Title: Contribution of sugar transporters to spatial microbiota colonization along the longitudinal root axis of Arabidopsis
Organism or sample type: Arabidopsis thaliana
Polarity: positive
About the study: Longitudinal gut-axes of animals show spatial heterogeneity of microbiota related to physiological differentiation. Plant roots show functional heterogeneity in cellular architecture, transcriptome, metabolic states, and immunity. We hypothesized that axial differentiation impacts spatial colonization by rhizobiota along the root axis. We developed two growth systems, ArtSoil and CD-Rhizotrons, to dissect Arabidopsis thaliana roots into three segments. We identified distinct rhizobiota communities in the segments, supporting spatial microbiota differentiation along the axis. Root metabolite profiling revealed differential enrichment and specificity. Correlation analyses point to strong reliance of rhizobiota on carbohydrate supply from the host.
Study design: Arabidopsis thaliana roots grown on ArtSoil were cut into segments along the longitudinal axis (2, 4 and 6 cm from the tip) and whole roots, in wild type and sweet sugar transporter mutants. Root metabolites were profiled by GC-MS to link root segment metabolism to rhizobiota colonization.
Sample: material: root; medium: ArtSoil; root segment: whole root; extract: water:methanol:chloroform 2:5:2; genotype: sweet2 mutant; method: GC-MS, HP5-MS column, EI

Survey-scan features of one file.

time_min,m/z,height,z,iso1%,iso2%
9.90,135.0,2.4e3,-,-,-
9.90,276.0,2.2e3,-,-,-
9.90,293.2,2.0e4,1,32,6
9.90,72.1,6.6e3,-,-,-
9.90,172.0,3.8e3,-,-,-
9.90,217.1,3.7e3,-,-,-
9.90,116.1,3.0e3,-,-,-
9.90,216.1,2.5e3,-,-,-
9.90,84.0,4.7e3,-,-,-
9.90,99.1,4.6e3,-,-,-
9.90,70.1,4.3e3,-,-,-
9.90,97.0,4.0e3,-,-,-
9.90,98.0,3.0e3,-,-,-
9.90,112.1,2.5e3,-,-,-
9.90,198.1,2.1e3,-,-,-
9.91,71.1,1.7e4,-,-,-
9.91,85.1,1.3e4,-,-,-
9.91,87.0,7.3e3,-,-,-
9.91,113.1,3.7e3,-,-,-
9.91,154.0,2.6e3,-,-,-
9.91,228.1,7.4e3,1,19,-
9.91,83.0,4.8e3,-,-,-
9.91,157.0,3.5e3,-,-,-
9.91,173.0,2.7e3,-,-,-
9.91,89.0,4.9e3,-,-,-
9.94,142.0,3.0e3,-,-,-
9.95,174.0,3.7e3,1,22,-
9.97,128.0,2.8e3,-,-,-
9.98,153.0,2.5e3,-,-,-
9.98,181.1,3.3e3,1,15,-
9.98,337.1,3.2e3,1,25,-
9.98,156.0,2.4e3,-,-,-
9.99,283.1,5.6e3,1,27,13
9.99,158.1,3.4e3,-,-,-
9.99,281.0,1.4e4,1,32,-
9.99,267.0,8.8e3,1,31,22
9.99,261.0,4.6e3,1,26,16
9.99,355.0,9.1e3,1,34,19
9.99,191.0,4.2e3,1,23,23
9.99,443.2,4.1e3,-,-,-
